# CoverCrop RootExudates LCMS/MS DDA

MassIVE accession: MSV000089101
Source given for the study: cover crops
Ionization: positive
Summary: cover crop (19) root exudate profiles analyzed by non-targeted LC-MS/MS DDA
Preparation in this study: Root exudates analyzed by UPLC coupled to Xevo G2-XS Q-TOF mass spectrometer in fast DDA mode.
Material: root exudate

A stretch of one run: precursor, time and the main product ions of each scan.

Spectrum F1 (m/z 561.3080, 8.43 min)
m/z intensidade
135.096 0.305
149.030 1.000
165.130 0.458
194.059 0.196
225.139 0.178
251.116 0.187
251.136 0.178
260.171 0.206
261.079 0.224
265.156 0.439
271.209 0.299
273.127 0.290
299.133 0.234
299.182 0.187
343.140 0.178
368.087 0.224
377.027 0.411
381.149 0.280
389.122 0.187
390.145 0.785
413.267 0.206
433.261 0.187
434.189 0.224
435.193 0.187
466.280 0.196
481.075 0.252
497.341 0.215
498.126 0.196
500.299 0.196
511.272 0.224
521.048 0.271
521.298 0.280
522.229 0.252
528.732 0.252
544.208 0.243
544.294 0.187

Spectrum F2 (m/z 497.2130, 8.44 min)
m/z intensidade
110.035 0.239
111.040 0.015
123.042 0.084
123.051 0.019
209.083 0.028
210.087 1.000
211.092 0.070
309.132 0.100
310.135 0.013
311.149 0.097
397.192 0.015

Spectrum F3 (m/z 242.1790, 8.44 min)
m/z intensidade
79.055 0.058
82.078 0.063
88.071 0.100
88.080 0.296
92.056 0.055
95.090 0.141
98.004 0.086
98.982 0.060
109.103 0.100
115.056 0.107
115.061 0.081
142.040 0.071
143.092 0.102
149.133 0.081
158.101 0.058
163.041 0.065
172.082 0.089
173.121 0.055
184.117 0.073
185.080 0.063
185.121 0.102
186.088 0.104
186.100 0.136
186.123 0.065
187.078 0.063
196.100 0.055
199.114 0.249
200.109 0.322
200.120 0.122
202.128 0.058
213.062 0.100
213.120 0.144
214.067 0.100
214.126 0.100
227.076 1.000
228.088 0.367

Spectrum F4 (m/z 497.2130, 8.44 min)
m/z intensidade
110.034 0.217
123.043 0.104
209.079 0.025
210.087 1.000
211.091 0.090
309.132 0.104
310.132 0.013
311.149 0.133
312.156 0.018
397.184 0.030
480.373 0.011

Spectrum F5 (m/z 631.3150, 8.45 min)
m/z intensidade
122.107 0.266
131.068 0.199
144.114 0.155
185.132 0.155
191.144 0.177
200.028 0.214
201.969 0.177
271.062 0.133
341.103 0.148
355.229 0.162
361.235 0.266
380.181 0.221
388.120 0.155
393.214 0.133
394.215 0.332
408.053 0.170
411.902 0.185
420.252 0.140
439.240 0.148
468.311 0.185
472.114 0.273
479.767 0.177
482.253 0.185
527.017 0.177
533.303 0.140
535.284 0.384
547.143 0.162
553.303 0.155
559.276 0.148
575.334 0.207
591.250 0.140
594.851 0.251
600.283 0.207
602.283 0.221
602.311 0.376
631.318 1.000

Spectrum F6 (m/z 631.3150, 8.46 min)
m/z intensidade
133.084 0.239
133.099 0.358
138.063 0.228
147.100 0.250
159.105 0.337
187.115 0.283
191.147 0.315
199.094 0.239
222.128 0.283
239.102 0.706
271.101 0.358
301.119 0.250
305.223 0.228
322.174 0.250
339.102 0.272
352.179 0.228
357.205 0.402
372.159 0.337
383.456 0.283
391.084 0.696
429.262 0.304
431.212 0.304
463.213 0.228
503.275 0.228
508.384 0.369
549.959 0.283
565.280 0.250
569.198 0.272
573.276 0.304
574.240 0.228
588.243 0.337
591.125 0.261
595.170 0.250
602.306 1.000
622.322 0.819
623.364 0.782

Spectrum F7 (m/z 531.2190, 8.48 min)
m/z intensidade
147.084 0.809
175.121 0.324
193.042 0.588
205.160 0.279
209.084 0.353
217.095 0.559
221.136 0.382
245.045 0.397
295.142 0.368
303.693 0.353
307.226 0.279
317.086 0.294
323.158 0.309
346.255 0.721
347.261 0.603
352.412 0.397
385.124 0.412
388.707 0.662
397.213 0.441
403.212 0.662
419.251 0.353
429.459 0.750
432.275 0.485
449.067 0.324
469.109 0.882
471.208 0.309
471.224 0.294
473.210 0.294
473.352 1.000
486.132 0.559
487.243 0.368
490.265 0.324
491.264 0.735
491.281 0.353
491.334 0.485
528.844 0.294

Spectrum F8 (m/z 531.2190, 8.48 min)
m/z intensidade
89.062 0.291
135.067 0.233
135.086 0.244
149.099 0.244
153.084 0.279
154.051 0.267
173.091 0.233
181.096 0.233
201.161 0.605
203.038 0.244
209.096 0.267
221.129 0.291
244.057 0.244
262.897 0.337
295.998 0.384
300.156 0.349
345.167 0.488
358.159 0.244
363.118 0.384
363.160 0.326
385.240 0.279
393.330 0.326
404.069 0.302
418.706 0.314
421.981 0.267
444.176 0.314
447.328 0.361
457.336 0.279
459.260 0.256
464.391 0.267
486.311 0.256
505.226 0.442
510.782 0.326
513.278 0.256
521.626 0.314
531.224 1.000

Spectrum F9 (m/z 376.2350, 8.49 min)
m/z intensidade
77.039 0.179
79.059 0.212
105.031 0.212
106.043 0.255
113.061 0.208
129.071 0.241
151.081 0.222
167.080 0.142
169.099 0.127
173.064 0.212
176.046 0.198
188.077 0.170
205.164 0.193
211.099 0.288
213.105 0.212
217.198 0.142
231.162 0.165
249.168 0.175
250.123 0.179
254.874 0.198
277.147 0.634
277.157 0.406
284.144 0.212
285.130 0.226
295.137 0.146
304.159 0.179
317.207 0.418
318.198 0.236
319.186 0.348
319.197 1.000
320.195 0.571
335.191 0.179
335.207 0.179
346.217 0.868
356.180 0.156
361.241 0.330

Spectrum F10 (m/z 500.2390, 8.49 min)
m/z intensidade
100.109 0.286
100.115 0.226
134.062 0.226
204.023 0.238
217.188 0.286
225.167 0.226
256.072 0.238
265.225 0.226
269.064 0.226
275.178 0.286
277.094 0.310
304.256 0.560
310.871 0.262
315.138 0.333
329.126 0.262
341.149 0.238
344.139 0.250
350.206 0.310
364.122 0.286
369.210 0.286
373.318 0.417
385.212 0.274
385.930 0.286
403.155 0.393
408.133 0.262
412.234 0.286
413.142 0.560
418.116 0.250
439.269 0.250
440.231 0.226
459.244 0.238
459.301 1.000
464.248 0.393
483.279 0.274
483.306 0.250
484.315 0.262

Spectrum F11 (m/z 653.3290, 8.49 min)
m/z intensidade
147.110 0.375
174.031 0.571
198.187 0.375
211.113 0.375
217.024 0.357
219.220 0.714
221.132 0.500
248.190 0.571
277.134 0.554
286.103 0.410
339.200 0.375
341.137 0.410
366.176 0.464
377.225 0.678
401.014 0.375
405.223 0.375
419.227 0.375
437.411 0.410
439.067 0.375
439.214 0.607
442.230 0.482
491.297 0.375
521.035 1.000
526.276 0.500
565.348 0.446
572.974 0.982
592.339 0.446
599.327 0.750
608.329 0.500
608.809 0.982
612.329 0.410
613.011 0.482
613.276 0.554
613.418 0.410
618.420 0.375
636.382 0.410

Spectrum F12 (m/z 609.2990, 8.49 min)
m/z intensidade
71.047 0.306
134.069 0.750
179.088 0.347
190.118 0.944
204.154 0.292
231.096 0.319
256.178 0.333
260.112 0.555
264.088 0.347
277.129 0.306
292.153 0.639
297.169 0.278
311.218 0.278
315.185 0.292
321.175 0.319
332.131 0.347
333.054 0.278
345.073 0.417
372.283 0.292
375.216 0.500
407.056 0.333
410.322 0.500
419.127 0.333
458.176 0.333
463.259 0.278
485.682 0.389
487.272 0.680
495.308 0.319
497.263 0.375
541.274 1.000
550.272 0.292
566.265 0.389
568.204 0.292
568.909 0.278

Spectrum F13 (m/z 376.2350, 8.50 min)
m/z intensidade
97.069 0.104
105.035 0.439
106.037 0.107
119.089 0.141
121.106 0.107
157.096 0.124
169.096 0.107
174.070 0.093
193.096 0.093
205.100 0.127
211.147 0.110
231.182 0.144
237.143 0.169
237.171 0.093
249.184 0.090
259.177 0.099
266.141 0.099
277.146 0.556
281.161 0.101
284.132 0.132
291.844 0.099
295.173 0.200
299.206 0.118
303.205 0.146
304.170 0.259
317.227 0.115
319.198 1.000
320.199 0.130
320.211 0.163
335.076 0.113
335.166 0.104
335.175 0.283
346.218 0.679
347.215 0.130
361.237 0.183
362.239 0.132

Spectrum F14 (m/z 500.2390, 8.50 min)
m/z intensidade
102.052 0.682
143.112 0.796
186.141 0.546
188.158 0.523
193.088 0.455
206.121 0.500
236.102 0.546
239.159 0.455
239.179 0.727
240.867 0.455
242.029 0.705
251.125 0.637
257.115 0.455
277.083 0.455
288.140 0.818
291.174 0.523
293.131 0.500
302.202 0.455
307.160 0.886
312.203 0.659
313.226 0.614
323.155 0.500
332.120 0.523
378.235 0.568
400.773 0.477
402.070 0.864
412.265 0.568
415.285 0.477
420.296 0.546
437.323 0.818
447.314 0.523
454.253 0.864
459.064 0.763
459.237 1.000
480.263 0.546
490.182 0.818

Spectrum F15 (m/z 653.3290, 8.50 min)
m/z intensidade
133.088 0.520
158.008 0.640
215.948 0.460
223.165 0.660
265.111 0.400
265.135 1.000
271.171 0.480
275.104 0.460
306.032 0.560
309.153 0.480
361.176 0.420
366.674 0.640
373.191 0.620
389.664 0.580
413.122 0.500
416.266 0.400
421.300 0.400
432.696 0.440
453.339 0.460
457.517 0.420
459.259 0.480
483.231 0.520
494.793 0.460
506.263 0.420
523.196 0.420
548.279 0.720
566.322 0.540
567.016 0.420
581.264 0.400
586.300 0.400
596.296 0.440
602.308 0.620
608.259 0.420
613.167 0.480
623.276 0.400
636.242 0.740

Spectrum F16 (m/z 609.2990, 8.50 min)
m/z intensidade
110.057 0.053
138.054 0.088
150.070 0.046
182.076 0.073
254.207 0.046
279.145 0.062
281.066 0.088
286.109 0.042
299.114 0.051
303.058 0.046
323.958 0.073
327.146 0.084
339.197 0.053
341.095 0.055
349.205 0.250
362.069 0.044
368.168 0.062
378.293 0.053
382.996 0.049
419.210 0.058
433.313 0.042
437.232 0.084
455.146 0.066
464.239 0.053
470.315 0.044
481.311 0.046
495.668 0.044
536.045 0.046
579.865 0.071
580.299 0.058
588.882 0.053
589.626 0.049
595.003 0.062
600.346 0.080
601.291 0.094
609.306 1.000

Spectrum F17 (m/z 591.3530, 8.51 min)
m/z intensidade
105.068 0.184
112.118 0.379
120.078 0.175
191.137 0.213
193.154 0.204
224.131 0.213
242.190 0.233
246.202 0.204
253.137 0.184
259.136 0.223
277.105 0.194
285.097 0.252
291.123 0.194
296.127 0.233
312.170 0.272
321.239 0.291
329.137 0.243
348.115 0.204
368.177 0.252
393.216 0.388
397.275 0.204
398.254 0.252
404.173 0.213
433.307 0.194
453.082 0.398
475.186 0.262
479.254 0.233
506.581 0.213
509.038 0.301
509.287 0.233
538.131 0.194
550.922 1.000
564.240 0.379
574.300 0.194
574.913 0.233
583.296 0.233

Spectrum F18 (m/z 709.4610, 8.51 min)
m/z intensidade
127.042 0.027
135.088 0.028
147.081 0.046
152.074 0.036
153.142 0.113
164.087 0.052
189.134 0.026
278.087 0.025
311.053 0.021
315.193 0.026
335.215 0.021
339.659 0.026
366.919 0.022
381.179 0.023
417.218 0.029
431.206 0.032
432.207 0.020
448.240 0.021
473.858 0.026
474.267 0.035
561.190 0.022
579.075 0.021
585.298 0.023
603.861 0.045
611.092 0.022
614.250 0.031
628.973 0.021
647.442 0.031
649.134 0.048
669.335 0.034
675.413 0.025
675.859 0.035
678.398 0.027
680.839 0.022
692.352 0.025
709.471 1.000

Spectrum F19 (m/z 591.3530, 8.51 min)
m/z intensidade
117.088 0.294
123.077 0.271
129.057 0.353
146.094 0.318
146.970 0.235
191.124 0.235
231.147 0.412
249.150 0.235
249.164 0.235
271.109 0.259
306.133 0.306
325.224 0.318
327.269 0.247
341.161 0.224
341.695 0.294
354.087 0.329
373.993 0.294
374.142 0.235
419.161 0.282
423.088 0.224
425.108 0.259
439.162 0.670
447.108 0.365
456.099 0.247
461.256 0.424
468.219 0.259
469.859 1.000
510.022 0.647
526.379 0.318
529.305 0.271
542.243 0.235
550.211 0.282
555.415 0.247
562.593 0.247
565.411 0.235
576.131 0.247

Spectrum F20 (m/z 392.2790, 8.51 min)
m/z intensidade
95.090 0.094
126.100 0.079
131.081 0.076
134.064 0.100
142.933 0.176
142.940 0.687
147.125 0.091
189.133 0.061
205.050 0.061
215.156 0.061
220.056 0.067
234.114 0.070
242.928 0.064
245.150 0.070
251.182 0.064
256.007 0.082
266.102 0.061
268.156 0.125
276.246 0.064
282.879 0.088
289.080 0.088
289.680 0.100
311.130 1.000
311.250 0.091
313.100 0.091
319.105 0.103
329.225 0.085
334.848 0.088
335.118 0.070
335.224 0.079
351.154 0.391
351.170 0.122
352.153 0.079
374.223 0.067
376.111 0.064
392.275 0.179

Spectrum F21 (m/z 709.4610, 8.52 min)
m/z intensidade
104.081 0.040
133.101 0.075
134.058 0.048
239.154 0.097
273.134 0.046
294.190 0.050
322.827 0.042
334.208 0.050
357.149 0.065
369.210 0.052
405.120 0.061
412.196 0.048
423.204 0.052
443.223 0.040
452.232 0.121
457.339 0.042
492.043 0.040
516.163 0.042
521.845 0.052
543.274 0.042
570.331 0.052
577.841 0.077
591.235 0.052
602.746 0.057
611.320 0.061
626.935 0.079
627.270 0.044
638.255 0.079
649.252 0.042
653.374 0.085
668.333 0.050
680.339 0.042
681.361 0.050
688.749 0.050
697.036 0.044
709.457 1.000

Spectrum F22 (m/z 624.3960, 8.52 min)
m/z intensidade
97.030 0.222
207.132 0.261
276.209 0.270
288.165 0.299
289.135 0.241
313.205 0.685
337.223 0.241
337.240 0.415
346.963 0.309
364.202 0.232
388.207 0.318
391.192 0.241
397.116 0.251
410.227 0.222
420.674 0.328
424.171 0.425
439.806 0.270
451.171 0.309
459.214 0.241
469.252 0.318
481.339 0.435
505.991 0.290
509.574 0.232
523.203 0.232
541.276 0.280
543.309 0.251
579.344 0.232
581.333 0.280
581.405 0.473
583.327 0.241
584.250 0.232
584.322 0.261
589.309 0.241
606.274 0.261
609.320 0.309
624.394 1.000

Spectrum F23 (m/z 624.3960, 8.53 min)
m/z intensidade
106.064 0.256
107.088 0.308
116.051 0.321
133.087 0.321
135.108 0.308
159.110 0.346
177.114 0.295
182.050 0.256
285.128 0.244
291.146 0.282
294.153 0.295
316.118 0.244
333.809 0.244
334.211 0.308
335.159 0.654
337.075 0.461
337.232 0.308
376.251 0.295
393.231 0.256
408.258 0.372
419.242 0.295
426.289 0.269
443.437 0.256
451.512 0.269
469.225 0.667
484.196 0.333
493.197 0.321
509.226 0.269
542.987 0.513
560.258 0.346
565.381 0.269
584.047 1.000
595.299 0.308
605.320 0.359
607.400 0.449
616.809 0.282

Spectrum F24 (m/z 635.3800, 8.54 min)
m/z intensidade
133.090 0.183
162.025 0.461
277.100 0.200
289.075 0.339
291.092 0.252
311.138 0.296
325.152 0.183
333.217 1.000
345.809 0.200
351.150 0.591
388.156 0.600
402.226 0.200
411.179 0.426
426.295 0.191
429.121 0.183
429.487 0.270
433.074 0.183
450.091 0.200
453.184 0.209
465.155 0.183
465.267 0.191
466.147 0.200
473.338 0.235
495.288 0.209
496.276 0.278
505.158 0.243
548.267 0.270
574.226 0.243
575.385 0.313
578.304 0.235
591.821 0.252
606.299 0.226
608.120 0.191
613.354 0.339
630.903 0.200
635.373 0.897

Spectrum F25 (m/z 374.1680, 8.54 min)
m/z intensidade
77.046 0.017
91.059 0.027
95.090 0.013
105.035 0.103
106.063 0.016
106.068 0.020
107.088 0.026
109.105 0.011
116.051 0.022
134.060 1.000
135.066 0.018
135.073 0.010
135.087 0.015
145.107 0.010
152.073 0.122
152.085 0.023
173.058 0.015
175.033 0.012
175.040 0.040
177.103 0.013
200.209 0.010
255.138 0.025
265.127 0.034
283.133 0.030
284.819 0.016
285.019 0.018
302.196 0.016
357.322 0.014

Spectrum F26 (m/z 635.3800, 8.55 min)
m/z intensidade
97.105 0.811
134.060 0.377
175.148 0.377
228.041 0.510
267.136 0.377
303.163 0.717
307.165 0.359
345.413 0.472
351.189 0.453
388.144 0.377
390.267 0.528
406.149 0.396
412.265 0.623
425.275 0.396
437.277 0.396
452.190 0.359
464.963 0.377
466.136 0.377
481.221 0.510
487.169 0.415
505.254 1.000
512.753 0.359
520.258 0.415
523.259 0.415
535.775 0.490
537.263 0.396
554.218 0.528
563.105 0.377
574.331 0.472
574.367 0.642
590.236 0.415
594.094 0.981
596.216 0.547
617.424 0.490
618.354 0.510
619.284 0.415

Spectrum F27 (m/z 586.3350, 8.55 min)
m/z intensidade
99.042 0.156
101.063 1.000
155.100 0.184
175.136 0.134
191.097 0.128
196.138 0.140
197.137 0.156
203.093 0.128
214.055 0.195
234.099 0.190
269.142 0.117
287.151 0.162
290.162 0.117
318.018 0.134
330.655 0.179
345.050 0.168
353.236 0.134
353.678 0.123
373.237 0.151
417.287 0.123
427.212 0.179
432.261 0.218
443.246 0.134
444.228 0.134
449.106 0.218
452.285 0.179
467.706 0.123
471.298 0.134
503.276 0.128
504.315 0.140
505.295 0.158
505.315 0.434
546.190 0.134
571.404 0.201
578.310 0.140
578.797 0.223

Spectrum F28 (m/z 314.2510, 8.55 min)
m/z intensidade
105.034 0.851
109.111 0.567
146.102 0.459
161.105 0.594
164.143 0.473
178.136 0.459
197.115 1.000
203.113 0.459
229.206 0.500
273.100 0.514
273.197 0.607
286.097 0.757
287.063 0.858
297.139 0.527

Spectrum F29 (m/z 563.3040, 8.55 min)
m/z intensidade
143.081 0.584
150.104 0.667
152.040 0.695
200.200 0.584
228.002 0.667
238.142 0.861
245.022 0.778
245.887 0.778
250.050 0.917
250.095 0.889
253.114 0.584
253.834 0.528
273.124 1.000
282.134 0.611
285.190 0.667
304.196 0.555
320.187 0.611
330.934 0.555
335.087 0.667
337.118 0.611
351.162 0.611
364.081 0.722
389.265 0.555
409.152 0.555
429.725 0.555
441.799 0.806
447.089 0.861
458.097 0.667
485.348 0.695
489.186 0.584
503.021 0.639
505.202 0.555
506.232 0.584
545.349 0.917
547.345 0.861
556.300 1.000

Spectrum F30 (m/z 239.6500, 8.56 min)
m/z intensidade
74.061 0.030
88.076 0.261
102.092 0.225
116.108 0.075
130.124 0.022
144.139 0.016
200.201 1.000

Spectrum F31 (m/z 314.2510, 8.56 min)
m/z intensidade
91.059 0.236
105.024 0.199
105.032 0.704
105.042 0.514
135.079 0.375
160.121 0.507
175.044 0.340
177.090 0.326
177.102 0.264
202.176 0.250
219.150 0.215
245.125 0.201
257.112 0.382
273.131 0.208
273.186 0.382
287.072 1.000
289.097 0.340
298.152 0.493
302.253 0.299

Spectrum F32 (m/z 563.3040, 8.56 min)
m/z intensidade
93.071 0.478
130.042 0.457
176.061 0.500
198.120 0.457
204.085 0.478
226.950 1.000
227.111 0.413
237.104 0.522
259.166 0.435
268.205 0.935
271.099 0.609
279.132 0.522
302.079 0.500
311.134 0.522
313.105 0.500
330.126 0.435
346.751 0.522
364.198 0.565
385.262 0.435
403.194 0.500
407.213 0.457
408.312 0.522
440.332 0.435
441.820 0.435
464.345 0.478
466.336 0.869
475.193 0.457
478.187 0.609
481.122 0.413
482.998 0.891
492.159 0.500
493.331 0.805
495.088 0.782
508.128 0.435
522.150 0.609
527.280 0.913

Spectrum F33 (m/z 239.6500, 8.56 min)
m/z intensidade
74.061 0.028
83.086 0.011
88.076 0.261
102.092 0.201
116.107 0.064
130.123 0.025
200.201 1.000

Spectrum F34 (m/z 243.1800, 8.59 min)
m/z intensidade
74.061 0.074
88.078 0.253
91.057 0.127
93.068 0.106
95.084 0.145
100.079 0.101
103.095 0.077
104.101 0.066
105.070 0.163
109.100 0.081
110.098 0.121
131.085 0.266
133.081 0.066
133.103 0.089
134.115 0.148
143.088 0.158
144.093 0.094
145.100 0.224
145.110 0.219
146.106 0.121
159.116 0.831
159.161 0.084
160.129 0.135
161.132 0.096
169.068 0.076
170.108 0.066
183.108 0.074
196.108 0.091
200.070 0.074
201.203 0.113
202.197 0.182
202.209 1.000
225.137 0.103
228.061 0.069
228.095 0.204
240.097 0.069

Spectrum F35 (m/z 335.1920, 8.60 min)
m/z intensidade
81.071 0.115
93.077 0.105
107.054 0.113
109.103 0.181
109.111 0.196
123.117 0.427
147.085 0.172
147.113 0.104
147.123 0.110
149.105 0.112
161.097 0.169
161.135 0.120
173.139 0.145
175.161 0.105
179.065 0.139
193.087 0.501
203.141 0.135
209.117 0.135
209.131 0.129
219.146 0.115
221.157 0.297
245.195 0.150
271.210 0.265
272.211 0.137
275.200 0.118
287.203 0.311
289.180 0.202
289.190 0.129
289.217 0.640
290.222 0.258
299.202 0.359
300.199 0.100
305.213 0.176
317.213 1.000
318.215 0.171
318.230 0.112

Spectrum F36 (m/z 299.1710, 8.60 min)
m/z intensidade
57.071 0.129
91.059 0.091
105.069 0.138
105.074 0.091
127.116 0.152
133.100 0.117
137.094 0.132
143.087 0.117
145.101 0.788
148.131 0.138
159.116 1.000
159.127 0.198
161.134 0.226
173.141 0.155
174.147 0.123
185.129 0.111
185.141 0.094
197.134 0.190
198.094 0.097
201.143 0.126
227.182 0.108
228.189 0.149
229.201 0.176
243.209 0.305
253.146 0.105
253.195 0.185
264.182 0.114
270.219 0.182
271.197 0.212
271.215 0.296
272.205 0.235
272.220 0.149
277.046 0.100
281.199 0.126
282.053 0.328
284.114 0.141

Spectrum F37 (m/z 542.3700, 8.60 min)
m/z intensidade
101.061 1.000
102.069 0.045
117.090 0.041
171.141 0.049
175.131 0.041
217.144 0.073
217.197 0.053
226.132 0.039
227.094 0.080
233.115 0.049
240.161 0.049
241.129 0.037
251.140 0.069
276.174 0.051
295.103 0.037
305.153 0.041
327.169 0.110
340.199 0.041
366.039 0.043
375.105 0.043
375.193 0.041
383.166 0.071
410.285 0.043
434.231 0.051
437.222 0.041
442.773 0.076
455.100 0.039
481.284 0.043
487.218 0.055
499.339 0.043
501.118 0.092
502.336 0.043
508.551 0.051
524.368 0.043
525.334 0.055
542.371 0.088

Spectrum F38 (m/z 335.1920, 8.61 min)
m/z intensidade
105.068 0.076
109.100 0.308
109.105 0.148
119.086 0.113
123.118 0.297
123.123 0.095
125.058 0.069
133.100 0.070
137.063 0.070
147.081 0.111
149.102 0.064
151.079 0.114
161.060 0.068
165.100 0.083
175.076 0.077
179.074 0.156
189.086 0.067
193.086 0.307
198.148 0.068
209.119 0.171
219.144 0.087
221.151 0.098
261.187 0.066
271.209 0.151
272.208 0.252
272.218 0.157
275.205 0.088
287.203 0.163
289.188 0.063
289.219 0.493
290.220 0.090
299.192 0.075
299.205 0.272
305.214 0.432
317.211 1.000
318.214 0.162

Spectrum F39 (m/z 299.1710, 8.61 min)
m/z intensidade
95.085 0.192
97.037 0.105
117.072 0.132
123.133 0.101
129.071 0.155
131.083 0.136
144.106 0.203
145.102 1.000
145.111 0.252
148.126 0.314
155.099 0.100
159.120 0.851
161.061 0.145
165.074 0.111
171.116 0.140
171.124 0.181
173.099 0.196
173.135 0.246
173.874 0.098
212.152 0.101
228.179 0.162
228.193 0.098
229.203 0.152
243.208 0.138
243.229 0.199
253.195 0.135
257.109 0.203
258.183 0.194
259.066 0.101
262.331 0.101
271.195 0.246
271.206 0.921
271.218 0.217
272.215 0.371
282.055 0.489
282.184 0.108

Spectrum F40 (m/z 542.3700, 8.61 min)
m/z intensidade
89.058 0.047
101.064 1.000
102.069 0.087
115.962 0.043
117.091 0.077
117.100 0.081
159.100 0.055
184.894 0.047
205.175 0.055
207.106 0.042
209.084 0.045
209.176 0.053
220.171 0.038
251.192 0.051
252.173 0.040
259.052 0.051
259.173 0.040
289.137 0.042
291.151 0.057
303.141 0.045
309.241 0.053
333.232 0.040
371.131 0.045
378.941 0.081
413.114 0.060
418.718 0.049
460.771 0.042
463.208 0.081
470.349 0.057
474.057 0.083
484.206 0.040
501.235 0.062
501.256 0.049
502.212 0.074
503.105 0.079
524.221 0.057
